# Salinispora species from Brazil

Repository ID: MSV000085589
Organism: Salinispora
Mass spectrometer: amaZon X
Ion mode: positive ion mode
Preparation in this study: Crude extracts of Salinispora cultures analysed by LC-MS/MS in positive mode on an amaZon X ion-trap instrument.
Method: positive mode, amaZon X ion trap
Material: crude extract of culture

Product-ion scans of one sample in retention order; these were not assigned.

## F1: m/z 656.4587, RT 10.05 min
m/z (Th) | Relative intensity
253.068 | 6
253.990 | 5
255.013 | 7
296.115 | 7
298.024 | 11
299.083 | 9
314.094 | 6
325.218 | 10
364.118 | 9
379.108 | 20
397.152 | 34
414.119 | 90
415.141 | 16
468.150 | 43
469.162 | 7
496.151 | 100
497.141 | 12
498.175 | 16
539.274 | 7
596.241 | 6
597.209 | 7
638.262 | 42

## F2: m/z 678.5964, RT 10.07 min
m/z (Th) | Relative intensity
222.988 | 10
266.088 | 7
276.990 | 9
289.101 | 8
295.115 | 10
305.071 | 12
319.011 | 29
320.181 | 26
321.086 | 25
334.238 | 10
336.118 | 12
337.126 | 50
337.288 | 8
338.196 | 12
347.193 | 13
363.033 | 10
364.209 | 18
379.005 | 7
388.078 | 13
405.065 | 8
536.139 | 100
537.102 | 15

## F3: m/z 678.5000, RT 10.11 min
m/z (Th) | Relative intensity
249.013 | 12
265.048 | 13
274.977 | 12
282.126 | 18
305.022 | 19
318.946 | 42
320.140 | 50
321.081 | 17
334.238 | 18
336.178 | 25
337.170 | 64
338.153 | 14
347.172 | 36
350.029 | 11
364.178 | 30
378.096 | 14
379.089 | 15
388.152 | 19
404.098 | 10
418.106 | 14
536.128 | 100
537.120 | 18

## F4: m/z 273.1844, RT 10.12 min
m/z (Th) | Relative intensity
233.241 | 33
245.054 | 24
254.155 | 100
254.985 | 9
267.023 | 28
267.955 | 6

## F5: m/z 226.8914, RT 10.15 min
m/z (Th) | Relative intensity
211.180 | 77
220.992 | 100

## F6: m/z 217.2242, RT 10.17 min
m/z (Th) | Relative intensity
215.930 | 100

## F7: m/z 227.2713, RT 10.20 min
m/z (Th) | Relative intensity
219.054 | 100

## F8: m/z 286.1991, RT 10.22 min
m/z (Th) | Relative intensity
205.241 | 3
210.022 | 2
213.023 | 3
223.115 | 16
225.148 | 5
241.058 | 84
242.148 | 12
250.242 | 7
257.210 | 5
268.130 | 12
269.031 | 100
269.142 | 16
270.023 | 6

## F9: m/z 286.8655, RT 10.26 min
m/z (Th) | Relative intensity
206.116 | 2
233.025 | 3
240.023 | 3
241.028 | 68
242.064 | 5
252.022 | 2
258.086 | 4
268.192 | 20
269.049 | 100
270.046 | 8

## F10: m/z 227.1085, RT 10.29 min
m/z (Th) | Relative intensity
227.054 | 100

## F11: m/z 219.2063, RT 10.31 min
m/z (Th) | Relative intensity
200.086 | 100

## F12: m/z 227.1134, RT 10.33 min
m/z (Th) | Relative intensity
210.086 | 100
